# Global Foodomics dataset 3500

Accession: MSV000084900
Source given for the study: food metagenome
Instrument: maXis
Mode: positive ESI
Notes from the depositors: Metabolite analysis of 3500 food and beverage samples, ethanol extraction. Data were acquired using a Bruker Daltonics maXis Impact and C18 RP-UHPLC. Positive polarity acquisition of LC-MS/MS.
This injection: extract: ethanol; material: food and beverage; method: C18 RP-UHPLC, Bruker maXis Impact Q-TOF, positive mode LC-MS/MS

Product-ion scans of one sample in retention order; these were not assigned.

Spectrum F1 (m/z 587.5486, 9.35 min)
504.3383 : 4%; 587.5510 : 100%

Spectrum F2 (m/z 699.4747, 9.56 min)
307.2876 : 4%; 308.2936 : 13%; 599.5028 : 4%; 601.5193 : 5%; 699.4768 : 100%

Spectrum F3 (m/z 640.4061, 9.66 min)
617.4056 : 4%; 640.4062 : 100%

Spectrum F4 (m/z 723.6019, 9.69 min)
308.2927 : 13%; 309.2971 : 10%; 310.3042 : 3%; 313.2738 : 12%; 314.2783 : 2%; 723.6013 : 100%

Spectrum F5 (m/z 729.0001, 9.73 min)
184.0742 : 75%; 313.2744 : 11%; 339.2900 : 4%; 728.9992 : 100%

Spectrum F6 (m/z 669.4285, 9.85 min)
575.5007 : 5%; 646.4282 : 7%; 646.9280 : 5%; 647.4290 : 4%; 667.4085 : 20%; 669.4292 : 100%

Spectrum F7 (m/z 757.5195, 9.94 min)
184.0735 : 100%; 757.5200 : 11%

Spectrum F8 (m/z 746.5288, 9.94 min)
117.0905 : 13%; 175.1328 : 13%; 184.0753 : 6%; 306.2778 : 14%; 307.2842 : 7%; 308.2942 : 100%; 309.2973 : 25%; 313.2732 : 44%; 314.2798 : 6%; 337.2753 : 10%; 339.2884 : 37%; 340.2917 : 7%; 389.2514 : 10%; 433.2333 : 6%; 447.2931 : 7%; 505.3375 : 12%; 506.3329 : 6%; 561.3596 : 6%; 563.3745 : 7%; 564.3860 : 7%; 575.5068 : 16%; 576.5099 : 6%; 603.5389 : 16%; 604.5455 : 7%; 605.5463 : 8%; 606.5493 : 8%; 621.4164 : 6%; 679.4481 : 5%

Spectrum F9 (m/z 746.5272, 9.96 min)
117.0910 : 11%; 157.1058 : 6%; 175.1312 : 9%; 306.2805 : 12%; 307.2810 : 11%; 308.2953 : 100%; 309.2972 : 21%; 313.1991 : 5%; 313.2693 : 26%; 337.2729 : 8%; 339.2906 : 42%; 340.2955 : 6%; 371.2368 : 9%; 389.2507 : 14%; 433.2337 : 8%; 447.2919 : 12%; 505.3318 : 12%; 563.3720 : 7%; 575.5043 : 18%; 576.5134 : 7%; 577.5175 : 5%; 602.5209 : 10%; 603.5366 : 13%; 605.5498 : 15%; 606.5497 : 13%; 621.4245 : 14%; 679.4641 : 7%; 737.5046 : 8%

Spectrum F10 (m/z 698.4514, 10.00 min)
157.1204 : 2%; 306.2789 : 3%; 308.2942 : 7%; 576.5068 : 2%; 601.5292 : 2%; 675.4476 : 9%; 675.9494 : 6%; 698.4521 : 100%

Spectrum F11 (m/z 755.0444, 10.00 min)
184.0731 : 100%

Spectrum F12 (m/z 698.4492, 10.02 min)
306.2778 : 3%; 308.2939 : 4%; 309.3055 : 2%; 365.1047 : 5%; 575.4974 : 2%; 599.5110 : 4%; 601.5226 : 6%; 602.5245 : 3%; 675.4578 : 9%; 675.9504 : 7%; 698.4474 : 100%

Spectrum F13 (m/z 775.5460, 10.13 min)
117.0915 : 16%; 157.1234 : 10%; 175.1325 : 16%; 184.0737 : 100%; 185.0729 : 6%; 186.1227 : 10%; 233.1750 : 22%; 339.2887 : 18%; 340.2946 : 6%; 371.2402 : 7%; 389.2487 : 16%; 433.2383 : 6%; 434.2350 : 6%; 447.2902 : 17%; 448.2980 : 7%; 503.3185 : 6%; 505.3347 : 15%; 563.3721 : 19%; 564.3763 : 8%; 601.5137 : 6%; 602.5197 : 6%; 621.4158 : 12%; 632.5633 : 6%; 679.4582 : 8%; 737.4944 : 8%; 738.5084 : 6%; 772.5197 : 13%; 773.6558 : 7%

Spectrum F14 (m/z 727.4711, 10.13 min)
87.0474 : 3%; 184.0722 : 4%; 308.2953 : 5%; 313.2718 : 6%; 314.2819 : 3%; 339.2907 : 3%; 704.4682 : 3%; 704.9746 : 5%; 705.4708 : 4%; 727.4706 : 100%

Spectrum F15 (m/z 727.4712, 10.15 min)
87.0435 : 2%; 184.0715 : 3%; 308.2951 : 4%; 313.2746 : 5%; 314.2749 : 2%; 319.2088 : 2%; 417.2469 : 2%; 533.3279 : 2%; 704.4723 : 6%; 704.9705 : 5%; 705.4626 : 3%; 727.4698 : 100%

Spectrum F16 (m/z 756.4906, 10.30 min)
184.0731 : 100%; 756.4910 : 27%

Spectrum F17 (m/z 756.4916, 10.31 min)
184.0735 : 100%; 756.4915 : 34%

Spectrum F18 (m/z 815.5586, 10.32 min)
184.0730 : 40%; 185.0761 : 3%; 812.6172 : 4%; 813.5875 : 2%; 813.6280 : 3%; 815.5575 : 100%

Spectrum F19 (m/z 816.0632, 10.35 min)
117.0902 : 1%; 157.1037 : 2%; 175.1344 : 1%; 184.0737 : 24%; 185.0786 : 1%; 233.1771 : 1%; 389.2519 : 1%; 447.2959 : 1%; 563.3769 : 1%; 679.4658 : 2%; 737.4982 : 1%; 812.5801 : 1%; 812.6192 : 2%; 813.6176 : 2%; 814.5505 : 11%; 816.0610 : 100%

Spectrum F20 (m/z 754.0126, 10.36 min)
184.0738 : 100%; 314.2808 : 14%; 339.2893 : 27%; 573.4953 : 14%; 709.3879 : 15%; 711.3799 : 16%; 733.4918 : 47%; 733.9928 : 17%

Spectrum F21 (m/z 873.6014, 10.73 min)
107.0853 : 2%; 109.1007 : 2%; 261.2240 : 2%; 506.3263 : 2%; 563.3663 : 3%; 571.4756 : 2%; 575.5073 : 3%; 576.5003 : 2%; 597.4888 : 3%; 599.5007 : 4%; 600.5102 : 2%; 613.4901 : 4%; 873.6018 : 100%

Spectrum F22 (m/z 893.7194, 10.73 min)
149.1338 : 3%; 261.2231 : 4%; 263.2361 : 3%; 301.2176 : 2%; 319.2304 : 5%; 337.2781 : 2%; 365.1021 : 3%; 575.5046 : 4%; 597.4874 : 4%; 598.5003 : 3%; 599.5095 : 8%; 600.5060 : 3%; 601.5211 : 4%; 613.4692 : 6%; 614.4890 : 3%; 615.5002 : 10%; 616.5026 : 5%; 617.5187 : 3%; 637.4718 : 4%; 638.4872 : 4%; 853.7236 : 3%; 854.7353 : 3%; 891.7054 : 21%; 893.7207 : 100%

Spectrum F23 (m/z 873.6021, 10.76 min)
157.1069 : 2%; 175.1364 : 1%; 261.2230 : 2%; 447.2958 : 2%; 505.3381 : 2%; 563.3762 : 2%; 573.4844 : 2%; 575.5001 : 3%; 576.5101 : 3%; 597.4778 : 2%; 599.5079 : 3%; 680.4497 : 1%; 737.4973 : 2%; 843.5543 : 2%; 873.6009 : 100%

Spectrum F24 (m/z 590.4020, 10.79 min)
365.1057 : 6%; 587.5484 : 12%; 590.3995 : 100%

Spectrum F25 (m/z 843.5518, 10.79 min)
87.0445 : 3%; 99.0814 : 1%; 200.1234 : 2%; 203.1308 : 1%; 308.2931 : 1%; 359.2053 : 1%; 417.2478 : 2%; 475.2888 : 2%; 533.3301 : 3%; 534.3272 : 1%; 591.3767 : 2%; 649.4169 : 2%; 708.4569 : 1%; 765.4900 : 3%; 766.4960 : 1%; 820.5482 : 2%; 821.5386 : 1%; 823.5446 : 1%; 841.5887 : 1%; 843.5561 : 100%

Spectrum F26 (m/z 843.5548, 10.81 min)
87.0456 : 2%; 200.1228 : 2%; 417.2411 : 2%; 475.2918 : 2%; 533.3287 : 3%; 591.3807 : 3%; 592.3795 : 1%; 649.4164 : 2%; 650.4260 : 2%; 707.4609 : 1%; 708.4609 : 1%; 765.4988 : 1%; 766.5024 : 1%; 820.5523 : 2%; 821.0626 : 2%; 841.1095 : 1%; 841.5798 : 2%; 843.5538 : 100%

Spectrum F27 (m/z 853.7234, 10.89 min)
109.1006 : 7%; 135.1186 : 4%; 159.1166 : 5%; 239.2349 : 4%; 243.2094 : 4%; 263.2350 : 4%; 313.2561 : 4%; 313.2784 : 6%; 314.2746 : 5%; 397.3460 : 4%; 523.4539 : 7%; 524.4597 : 6%; 541.4645 : 15%; 542.4694 : 6%; 597.4880 : 47%; 598.4940 : 15%; 599.4927 : 7%; 613.4844 : 5%; 615.5037 : 8%; 835.7268 : 4%; 851.5396 : 11%; 853.7305 : 100%

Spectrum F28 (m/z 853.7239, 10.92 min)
121.1063 : 4%; 175.1231 : 4%; 239.2345 : 4%; 261.1669 : 4%; 313.2737 : 8%; 439.3590 : 4%; 523.4555 : 8%; 524.4540 : 6%; 541.4623 : 13%; 573.4866 : 5%; 597.4883 : 42%; 598.4868 : 20%; 599.5140 : 5%; 615.4980 : 3%; 741.6085 : 3%; 742.6454 : 5%; 851.5359 : 14%; 853.7284 : 100%

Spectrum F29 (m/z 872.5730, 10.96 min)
87.0451 : 2%; 157.1251 : 2%; 200.1249 : 1%; 203.1295 : 2%; 341.1987 : 2%; 417.2419 : 2%; 418.2559 : 1%; 475.2852 : 3%; 533.3307 : 3%; 575.5067 : 1%; 591.3644 : 3%; 597.4894 : 1%; 600.5053 : 1%; 601.5125 : 1%; 649.4051 : 2%; 707.4539 : 3%; 765.4982 : 2%; 823.5441 : 1%; 849.5646 : 1%; 850.0768 : 1%; 870.1000 : 3%; 870.5925 : 2%; 872.5752 : 100%

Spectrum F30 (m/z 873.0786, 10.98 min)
81.0317 : 1%; 87.0421 : 2%; 233.1746 : 1%; 359.2051 : 1%; 417.2511 : 2%; 475.2845 : 3%; 533.3264 : 2%; 575.5070 : 2%; 576.5019 : 1%; 591.3818 : 2%; 597.4888 : 2%; 613.4808 : 1%; 649.4089 : 2%; 650.4064 : 1%; 707.4606 : 3%; 765.4989 : 2%; 766.5072 : 1%; 823.5375 : 1%; 849.5759 : 1%; 871.1011 : 1%; 873.0773 : 100%

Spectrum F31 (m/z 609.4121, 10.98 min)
282.2795 : 7%; 447.2951 : 4%; 563.3730 : 4%; 606.6863 : 4%; 609.4116 : 100%

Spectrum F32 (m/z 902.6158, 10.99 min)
157.1197 : 2%; 186.1246 : 3%; 273.1838 : 2%; 447.2942 : 3%; 505.3335 : 2%; 563.3740 : 2%; 621.4110 : 1%; 679.4753 : 2%; 737.5071 : 2%; 902.6242 : 100%

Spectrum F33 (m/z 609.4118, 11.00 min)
299.3069 : 2%; 505.3350 : 3%; 525.3501 : 2%; 563.5573 : 3%; 609.4108 : 100%

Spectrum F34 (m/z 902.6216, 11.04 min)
117.0931 : 3%; 157.1046 : 2%; 389.2534 : 2%; 447.2870 : 3%; 505.3460 : 3%; 563.3722 : 2%; 621.4269 : 3%; 679.4626 : 2%; 795.5325 : 2%; 902.6216 : 100%

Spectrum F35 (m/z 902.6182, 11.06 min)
117.0941 : 3%; 206.1413 : 2%; 243.2041 : 2%; 475.3013 : 2%; 505.3419 : 3%; 563.3764 : 2%; 597.4813 : 2%; 621.4166 : 4%; 679.4528 : 3%; 737.5068 : 3%; 795.5519 : 3%; 902.6169 : 100%

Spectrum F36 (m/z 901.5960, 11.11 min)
117.0923 : 1%; 200.1178 : 2%; 261.2177 : 1%; 475.2946 : 3%; 533.3286 : 2%; 575.4925 : 2%; 591.3620 : 2%; 649.4128 : 4%; 650.4250 : 1%; 707.4515 : 2%; 765.4934 : 3%; 823.5310 : 3%; 878.5828 : 1%; 882.5838 : 1%; 899.1252 : 4%; 899.6135 : 2%; 901.5984 : 100%

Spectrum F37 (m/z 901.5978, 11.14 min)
87.0463 : 2%; 157.1027 : 1%; 157.1236 : 1%; 159.1393 : 1%; 200.1233 : 3%; 261.2189 : 1%; 287.1866 : 1%; 417.2511 : 2%; 475.2831 : 3%; 533.3249 : 2%; 591.3702 : 2%; 592.3715 : 1%; 597.4871 : 1%; 599.5005 : 1%; 649.4113 : 2%; 707.4545 : 3%; 708.4498 : 1%; 765.5010 : 3%; 766.5098 : 1%; 823.5247 : 2%; 878.5894 : 1%; 879.0928 : 2%; 881.5723 : 1%; 899.1265 : 2%; 899.6228 : 2%; 901.5966 : 100%

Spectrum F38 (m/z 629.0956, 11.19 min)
389.2543 : 5%; 409.2674 : 3%; 447.2927 : 3%; 467.3042 : 4%; 629.0942 : 100%

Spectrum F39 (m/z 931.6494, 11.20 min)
117.0941 : 3%; 186.1211 : 3%; 389.2518 : 3%; 621.4203 : 4%; 622.4119 : 3%; 679.4585 : 3%; 737.5073 : 2%; 853.5907 : 3%; 931.6432 : 100%

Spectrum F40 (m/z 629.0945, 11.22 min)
429.2852 : 2%; 439.2835 : 2%; 447.2937 : 3%; 467.3137 : 4%; 496.3395 : 2%; 516.8464 : 2%; 563.3786 : 3%; 621.4254 : 2%; 626.3992 : 3%; 629.0945 : 100%

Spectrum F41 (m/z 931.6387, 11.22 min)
117.0912 : 2%; 302.2112 : 2%; 389.2524 : 2%; 505.3273 : 2%; 563.3738 : 2%; 679.4583 : 2%; 737.5054 : 2%; 931.6431 : 100%

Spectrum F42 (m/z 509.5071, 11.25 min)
253.2640 : 11%; 254.2473 : 96%; 255.2500 : 13%; 270.3145 : 5%; 271.2755 : 19%; 281.2927 : 13%; 282.2778 : 100%; 283.2845 : 21%; 299.3050 : 24%; 310.3141 : 6%; 507.3237 : 13%; 509.5013 : 10%

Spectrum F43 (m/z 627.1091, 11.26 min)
322.2104 : 12%; 389.2518 : 15%; 438.2900 : 11%; 623.3801 : 24%; 624.0308 : 100%; 624.1116 : 11%; 624.3789 : 36%; 625.3101 : 16%; 625.3882 : 29%

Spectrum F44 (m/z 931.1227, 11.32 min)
87.0451 : 1%; 99.0820 : 1%; 157.1185 : 2%; 200.1221 : 2%; 229.1399 : 1%; 417.2440 : 3%; 475.2828 : 2%; 533.3312 : 2%; 591.3619 : 1%; 592.3810 : 1%; 599.5119 : 1%; 649.4080 : 3%; 707.4619 : 3%; 765.5059 : 1%; 766.4972 : 1%; 823.5354 : 2%; 824.5419 : 1%; 881.5793 : 2%; 928.6353 : 3%; 929.1165 : 1%; 931.1199 : 100%

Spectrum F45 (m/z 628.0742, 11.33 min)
380.2576 : 8%; 409.2696 : 10%; 612.7357 : 12%; 613.0819 : 9%; 625.3059 : 19%; 625.4035 : 15%; 626.3113 : 12%; 628.0762 : 100%

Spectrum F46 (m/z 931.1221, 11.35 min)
87.0446 : 1%; 200.1214 : 1%; 261.2176 : 1%; 316.2071 : 2%; 399.2278 : 1%; 475.2899 : 2%; 476.2975 : 2%; 533.3283 : 4%; 591.3550 : 1%; 649.3909 : 2%; 707.4561 : 2%; 765.5011 : 1%; 766.4976 : 1%; 823.5454 : 1%; 824.5536 : 1%; 908.1161 : 1%; 928.6400 : 3%; 931.1196 : 100%

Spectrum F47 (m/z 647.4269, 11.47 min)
117.0897 : 7%; 331.2060 : 5%; 389.2457 : 6%; 409.2688 : 8%; 438.2873 : 8%; 438.7847 : 5%; 447.2905 : 7%; 467.3079 : 8%; 467.8011 : 5%; 525.3436 : 5%; 632.4184 : 5%; 632.7548 : 7%; 633.0924 : 6%; 647.4225 : 100%

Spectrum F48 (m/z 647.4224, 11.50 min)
115.0772 : 6%; 157.1060 : 4%; 380.2463 : 4%; 409.2686 : 6%; 429.2789 : 5%; 447.2915 : 7%; 496.3313 : 4%; 510.3349 : 4%; 525.3499 : 5%; 563.3806 : 5%; 632.0878 : 13%; 632.4200 : 8%; 632.7604 : 4%; 647.4238 : 100%

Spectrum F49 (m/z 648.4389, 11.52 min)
117.0907 : 1%; 380.7532 : 2%; 409.2689 : 2%; 417.2519 : 1%; 438.2967 : 1%; 439.2853 : 1%; 447.2874 : 1%; 467.8057 : 1%; 496.3346 : 1%; 510.3248 : 1%; 622.4187 : 1%; 632.0959 : 2%; 632.4248 : 2%; 632.7585 : 2%; 648.4398 : 100%

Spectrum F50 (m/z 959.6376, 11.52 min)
175.1313 : 2%; 203.1254 : 2%; 475.2885 : 3%; 533.3315 : 3%; 591.3825 : 2%; 765.5009 : 3%; 823.5423 : 2%; 881.5635 : 2%; 957.1667 : 3%; 957.6633 : 2%; 959.6370 : 100%

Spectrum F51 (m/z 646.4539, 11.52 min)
389.2486 : 49%; 438.2918 : 45%; 447.2889 : 78%; 475.2946 : 40%; 505.3311 : 68%; 533.3259 : 39%; 621.4153 : 72%; 632.0931 : 100%; 632.4103 : 59%
